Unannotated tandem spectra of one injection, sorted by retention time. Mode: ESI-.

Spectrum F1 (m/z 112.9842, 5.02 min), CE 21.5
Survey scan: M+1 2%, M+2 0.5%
68.994   999
112.984   95

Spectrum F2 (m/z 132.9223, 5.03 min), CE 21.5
100.932   84
115.919   999
116.919   50
132.922   190

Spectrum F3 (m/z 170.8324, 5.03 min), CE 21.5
55.079   11
60.945   9
64.965   10
70.916   52
89.084   12
93.904   10
126.099   14
127.075   132
127.111   22
170.832   999

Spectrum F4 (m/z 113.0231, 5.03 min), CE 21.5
68.994   999

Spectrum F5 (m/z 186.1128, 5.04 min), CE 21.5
125.096   593
139.888   27
141.904   34
142.865   30
142.897   48
158.892   88
169.087   25
186.113   999

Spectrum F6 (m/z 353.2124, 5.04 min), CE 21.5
71.070   91
99.924   176
100.932   65
115.920   104
116.927   608
309.153   98
335.132   75
353.208   999

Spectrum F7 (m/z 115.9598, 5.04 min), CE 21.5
99.924   999
115.957   44

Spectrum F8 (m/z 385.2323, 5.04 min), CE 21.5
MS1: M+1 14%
147.056   42
163.033   374
165.116   30
263.279   34
357.239   182
385.233   999

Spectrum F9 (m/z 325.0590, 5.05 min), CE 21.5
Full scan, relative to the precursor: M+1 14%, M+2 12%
162.025   274
163.032   132
174.956   16
175.866   11
253.216   14
307.222   23
325.059   999

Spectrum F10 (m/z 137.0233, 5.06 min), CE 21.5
53.052   39
91.110   39
93.033   967
99.924   78
108.883   40
137.023   999

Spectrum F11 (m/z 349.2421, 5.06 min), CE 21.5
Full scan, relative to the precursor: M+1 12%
149.843   11
191.032   10
267.769   9
268.905   9
274.754   10
349.242   999

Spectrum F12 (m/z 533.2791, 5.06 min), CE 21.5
158.975   75
163.033   999

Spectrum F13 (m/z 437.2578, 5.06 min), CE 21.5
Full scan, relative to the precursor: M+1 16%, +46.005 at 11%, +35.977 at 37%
112.984   53
117.924   18
152.985   83
283.265   150
437.258   999

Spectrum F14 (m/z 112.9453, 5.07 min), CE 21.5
68.994   999

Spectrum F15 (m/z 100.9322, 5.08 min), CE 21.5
99.924   263
100.898   6
100.925   249
100.932   999

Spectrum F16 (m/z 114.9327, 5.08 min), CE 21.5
68.994   125
97.930   93
99.924   781
114.933   999

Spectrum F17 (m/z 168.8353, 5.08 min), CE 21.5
70.969   102
71.049   32
83.048   32
125.060   56
125.096   554
168.835   999

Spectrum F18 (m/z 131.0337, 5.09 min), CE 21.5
85.064   122
87.044   263
98.938   59
99.924   390
113.925   999
124.120   44
131.034   152

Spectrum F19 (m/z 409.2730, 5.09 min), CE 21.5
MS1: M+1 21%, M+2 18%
163.033   999
409.269   120

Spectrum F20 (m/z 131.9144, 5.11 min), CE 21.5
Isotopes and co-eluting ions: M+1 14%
69.067   115
99.924   68
100.932   55
115.919   999

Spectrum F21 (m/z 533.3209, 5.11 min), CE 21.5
115.919   42
158.974   84
163.033   999
533.326   91

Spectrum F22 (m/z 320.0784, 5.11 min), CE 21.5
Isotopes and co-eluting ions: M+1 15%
134.005   106
179.994   427
222.005   999
244.916   49
247.787   50
261.823   53
275.787   118
278.068   733
320.079   689

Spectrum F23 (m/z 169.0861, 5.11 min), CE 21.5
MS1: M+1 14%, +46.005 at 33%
57.087   45
71.049   101
97.064   63
125.060   128
125.096   999
134.061   42
169.086   293

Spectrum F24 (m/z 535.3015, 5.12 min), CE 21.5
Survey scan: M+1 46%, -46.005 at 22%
163.033   999
165.029   51

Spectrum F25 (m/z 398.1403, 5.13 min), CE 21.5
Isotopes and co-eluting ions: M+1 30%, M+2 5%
99.924   582
100.932   154
115.919   318
116.928   45
144.922   441
163.033   65
353.143   999

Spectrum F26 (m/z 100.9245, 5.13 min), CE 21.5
99.924   308
100.899   6
100.925   258
100.932   999
100.962   7

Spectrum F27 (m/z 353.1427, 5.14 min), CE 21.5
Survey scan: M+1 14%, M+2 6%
99.924   35
100.932   11
115.919   17
116.927   85
309.154   8
316.747   6
349.111   6
353.143   999

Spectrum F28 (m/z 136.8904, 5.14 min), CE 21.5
67.086   11
85.016   9
93.033   180
136.891   999

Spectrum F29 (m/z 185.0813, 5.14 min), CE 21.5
99.924   99
105.046   72
123.080   191
125.096   346
140.867   161
140.899   393
141.091   999
141.128   77
156.894   656
185.081   770

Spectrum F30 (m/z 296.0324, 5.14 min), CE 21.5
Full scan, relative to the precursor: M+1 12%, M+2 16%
70.880   13
200.859   15
277.217   39
278.220   16
296.032   999

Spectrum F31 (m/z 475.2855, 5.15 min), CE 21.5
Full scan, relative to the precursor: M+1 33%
163.032   54
266.757   14
457.273   23
460.263   58
475.285   999

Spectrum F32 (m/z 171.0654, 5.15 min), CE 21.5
59.012   62
93.895   63
109.065   68
127.075   999
153.985   79
171.065   335

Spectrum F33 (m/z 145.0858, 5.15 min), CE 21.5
99.924   69
100.932   775
101.932   84
115.919   999
116.919   90
116.927   44

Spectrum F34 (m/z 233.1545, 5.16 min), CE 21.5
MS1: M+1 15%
70.898   35
83.049   8
129.018   9
130.878   7
163.033   14
188.941   11
233.154   999

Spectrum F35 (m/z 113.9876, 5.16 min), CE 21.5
68.994   999
69.998   872
97.930   466
113.987   181

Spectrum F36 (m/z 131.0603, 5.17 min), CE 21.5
70.904   19
70.908   49
85.064   55
87.044   87
98.937   21
99.924   149
110.132   15
113.925   359
131.060   999

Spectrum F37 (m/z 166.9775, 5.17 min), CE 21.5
57.975   12
135.009   7
166.981   999

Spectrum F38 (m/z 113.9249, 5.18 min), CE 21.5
68.994   218
69.998   208
71.070   31
71.074   12
97.930   111
113.925   999

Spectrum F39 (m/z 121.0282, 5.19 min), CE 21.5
52.190   16
52.207   23
69.648   263
94.028   47
94.440   16
97.268   23
97.659   18
121.028   999

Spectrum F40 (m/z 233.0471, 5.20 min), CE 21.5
77.021   14
83.049   30
129.018   17
159.065   25
161.798   16
163.032   34
188.942   24
233.047   999

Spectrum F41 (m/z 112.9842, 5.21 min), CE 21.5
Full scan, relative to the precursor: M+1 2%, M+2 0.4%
68.994   999
112.984   105

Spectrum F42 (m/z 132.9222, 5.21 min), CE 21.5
100.932   90
115.919   999
132.922   206

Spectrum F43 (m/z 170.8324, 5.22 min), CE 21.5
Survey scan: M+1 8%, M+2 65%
127.075   128
127.112   14
170.832   999

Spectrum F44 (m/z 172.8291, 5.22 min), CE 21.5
59.012   20
99.924   21
111.080   291
115.919   18
116.927   18
127.111   13
129.055   13
129.091   24
129.878   27
172.830   999

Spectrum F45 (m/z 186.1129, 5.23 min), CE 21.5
125.096   616
127.888   32
141.904   27
142.123   33
142.897   85
158.892   107
186.113   999

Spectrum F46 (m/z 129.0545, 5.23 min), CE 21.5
57.919   236
84.983   472
85.028   802
99.924   999
101.023   303
129.054   467

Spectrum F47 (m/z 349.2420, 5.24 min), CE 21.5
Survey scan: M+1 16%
69.637   22
69.641   21
349.242   999

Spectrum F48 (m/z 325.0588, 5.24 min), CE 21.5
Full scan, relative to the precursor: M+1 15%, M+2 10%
162.025   315
163.033   155
325.059   999

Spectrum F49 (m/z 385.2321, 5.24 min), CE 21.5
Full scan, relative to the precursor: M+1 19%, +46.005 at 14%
147.055   61
162.025   47
163.033   459
209.118   21
357.237   241
385.232   999

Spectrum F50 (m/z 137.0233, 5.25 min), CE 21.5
93.033   999
110.042   51
137.023   885

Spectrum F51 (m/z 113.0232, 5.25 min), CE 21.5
68.994   999

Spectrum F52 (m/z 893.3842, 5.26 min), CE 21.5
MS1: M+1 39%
100.932   184
115.919   567
158.974   999

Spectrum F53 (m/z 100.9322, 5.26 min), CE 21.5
99.924   246
100.898   6
100.925   211
100.932   999
100.963   6

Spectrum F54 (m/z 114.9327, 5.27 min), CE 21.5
68.994   104
97.930   111
99.924   936
114.933   999

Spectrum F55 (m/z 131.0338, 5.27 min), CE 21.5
85.064   110
87.044   202
98.938   87
99.924   282
113.925   999
131.034   70

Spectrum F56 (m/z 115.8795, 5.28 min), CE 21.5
69.408   321
99.924   999

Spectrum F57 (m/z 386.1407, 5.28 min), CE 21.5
99.924   521
100.932   127
115.919   338
144.922   392
163.032   594
164.036   308
168.002   104
282.071   82
341.143   999
358.241   477

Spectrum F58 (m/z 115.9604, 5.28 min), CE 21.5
99.924   999
115.962   53

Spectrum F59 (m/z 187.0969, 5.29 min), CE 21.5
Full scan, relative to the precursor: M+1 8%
59.012   27
113.925   40
115.919   28
125.096   466
142.896   66
143.898   74
158.892   67
159.893   113
169.086   25
187.097   999

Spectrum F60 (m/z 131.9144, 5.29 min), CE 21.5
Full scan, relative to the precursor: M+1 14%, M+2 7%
99.924   63
100.932   59
115.919   999

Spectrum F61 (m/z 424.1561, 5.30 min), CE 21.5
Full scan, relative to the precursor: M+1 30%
69.063   137
69.067   437
99.924   614
100.932   174
115.919   400
116.927   56
144.922   430
163.032   75
379.158   999

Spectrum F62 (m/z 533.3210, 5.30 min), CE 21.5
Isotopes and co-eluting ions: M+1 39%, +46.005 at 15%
163.033   999
533.327   110

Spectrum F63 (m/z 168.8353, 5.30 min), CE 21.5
71.049   31
97.064   22
123.080   18
125.059   36
125.096   362
136.848   19
168.835   999

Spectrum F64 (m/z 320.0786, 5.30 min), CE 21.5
160.841   403
170.833   169
179.994   354
222.005   999
225.799   500
225.886   120
261.775   141
275.787   155
278.068   646
320.079   622

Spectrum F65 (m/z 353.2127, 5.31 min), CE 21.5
54.965   18
99.924   86
100.933   20
115.919   34
116.927   219
145.938   17
309.151   34
353.213   999

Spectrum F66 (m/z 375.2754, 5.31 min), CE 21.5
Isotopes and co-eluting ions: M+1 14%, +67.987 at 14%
72.888   565
128.959   643
163.033   999
165.029   977
280.916   587

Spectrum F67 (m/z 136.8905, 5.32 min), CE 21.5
93.033   75
136.891   999

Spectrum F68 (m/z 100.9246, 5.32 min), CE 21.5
83.929   25
100.925   999

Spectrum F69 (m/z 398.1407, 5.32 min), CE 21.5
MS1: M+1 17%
99.924   664
115.919   379
118.898   165
118.923   267
144.922   292
163.033   260
166.974   90
353.143   999

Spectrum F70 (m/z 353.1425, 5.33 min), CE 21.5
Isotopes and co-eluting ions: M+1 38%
99.924   23
116.927   68
335.131   17
353.143   999

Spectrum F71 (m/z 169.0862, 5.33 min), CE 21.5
71.048   72
97.064   57
125.060   86
125.096   999
169.086   450

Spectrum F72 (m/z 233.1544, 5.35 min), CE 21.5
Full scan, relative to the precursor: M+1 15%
70.894   11
70.898   20
83.049   13
97.064   6
129.018   12
159.065   11
163.032   17
188.943   9
205.043   13
233.154   999

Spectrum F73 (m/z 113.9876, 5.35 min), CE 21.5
68.994   999
69.998   754
97.930   527
113.988   144

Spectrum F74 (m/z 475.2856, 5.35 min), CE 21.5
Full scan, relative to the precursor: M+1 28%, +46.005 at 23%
81.040   6
93.014   9
163.032   28
295.170   9
328.658   7
382.783   8
416.080   7
457.273   21
460.264   47
475.285   999

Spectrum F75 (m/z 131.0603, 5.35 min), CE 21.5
70.907   75
85.064   49
87.044   98
99.924   127
113.925   471
131.060   999

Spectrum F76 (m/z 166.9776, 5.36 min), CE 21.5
57.974   6
135.010   8
166.981   999

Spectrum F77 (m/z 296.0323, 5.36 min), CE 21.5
53.947   16
71.038   72
218.210   16
244.121   16
253.884   17
277.217   32
296.032   999

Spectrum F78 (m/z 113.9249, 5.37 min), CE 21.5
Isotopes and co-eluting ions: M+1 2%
68.994   219
69.998   217
97.930   119
113.925   999

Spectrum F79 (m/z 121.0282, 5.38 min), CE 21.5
53.007   16
94.028   38
121.028   999

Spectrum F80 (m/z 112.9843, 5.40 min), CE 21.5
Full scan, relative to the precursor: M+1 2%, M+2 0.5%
68.994   999
112.984   108

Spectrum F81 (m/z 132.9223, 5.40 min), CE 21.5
100.932   90
115.919   999
116.919   41
132.922   180

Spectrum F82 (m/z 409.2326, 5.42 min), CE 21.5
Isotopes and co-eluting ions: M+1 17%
163.033   999

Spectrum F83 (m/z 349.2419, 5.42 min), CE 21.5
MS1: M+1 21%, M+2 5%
70.473   14
349.242   999

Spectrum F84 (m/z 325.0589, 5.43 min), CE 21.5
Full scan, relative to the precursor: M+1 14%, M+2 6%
161.017   14
162.025   284
163.033   176
279.233   173
307.222   12
325.059   999

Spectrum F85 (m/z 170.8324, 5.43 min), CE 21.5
55.902   16
96.960   21
109.064   40
118.945   19
127.075   255
127.112   30
170.832   999

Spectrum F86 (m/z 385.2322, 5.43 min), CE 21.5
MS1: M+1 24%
147.055   47
162.026   34
163.033   485
357.237   272
385.232   999

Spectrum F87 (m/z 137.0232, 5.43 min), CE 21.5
93.033   992
103.873   55
108.020   66
123.082   46
137.023   999

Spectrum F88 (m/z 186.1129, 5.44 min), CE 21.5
125.096   560
142.897   82
158.892   105
186.113   999

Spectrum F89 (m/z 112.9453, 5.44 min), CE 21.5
68.994   999

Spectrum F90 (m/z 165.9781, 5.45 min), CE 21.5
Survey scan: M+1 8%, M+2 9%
57.974   6
134.006   9
165.978   999

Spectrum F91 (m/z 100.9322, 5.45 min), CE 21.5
99.924   210
100.902   7
100.925   186
100.932   999
100.967   6

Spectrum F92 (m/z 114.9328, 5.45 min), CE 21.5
68.994   131
97.930   108
99.924   867
114.933   999

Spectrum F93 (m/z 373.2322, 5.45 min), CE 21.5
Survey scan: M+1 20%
70.966   47
147.055   53
162.026   27
163.033   363
345.237   179
373.232   999

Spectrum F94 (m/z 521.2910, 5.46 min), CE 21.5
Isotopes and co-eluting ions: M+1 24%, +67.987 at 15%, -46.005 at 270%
57.923   51
163.032   42
255.792   17
303.196   21
313.184   23
331.191   86
339.231   45
345.209   17
503.280   69
521.290   999

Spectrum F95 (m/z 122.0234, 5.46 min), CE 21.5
70.008   539
73.071   52
94.029   302
122.023   999

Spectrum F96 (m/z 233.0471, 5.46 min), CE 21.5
54.985   16
58.888   16
83.049   47
112.919   18
159.065   37
163.032   29
188.942   17
207.849   19
208.823   20
233.047   999

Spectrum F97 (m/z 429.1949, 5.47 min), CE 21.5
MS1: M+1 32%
70.915   147
99.007   79
99.924   147
100.932   393
115.919   999
116.927   55
172.954   244
371.152   71
381.176   48
429.196   389

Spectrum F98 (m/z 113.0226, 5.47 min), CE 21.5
68.994   999

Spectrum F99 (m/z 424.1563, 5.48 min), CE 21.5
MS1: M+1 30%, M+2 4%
99.924   650
100.932   189
115.919   428
116.927   48
144.922   448
379.158   999

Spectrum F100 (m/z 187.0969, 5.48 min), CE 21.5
113.925   19
125.096   465
126.099   39
142.897   64
143.070   19
143.897   84
158.892   84
159.893   123
187.097   999

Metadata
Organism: Solanum lycopersicum
Mass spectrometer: Thermo Q Exactive Plus Orbitrap
Sample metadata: extract: isopropanol/chloroform/methanol lipid extraction; strain: Moneymaker; material: roots; method: C30 reversed phase, negative mode; treatment: control (no waterlogging)
Data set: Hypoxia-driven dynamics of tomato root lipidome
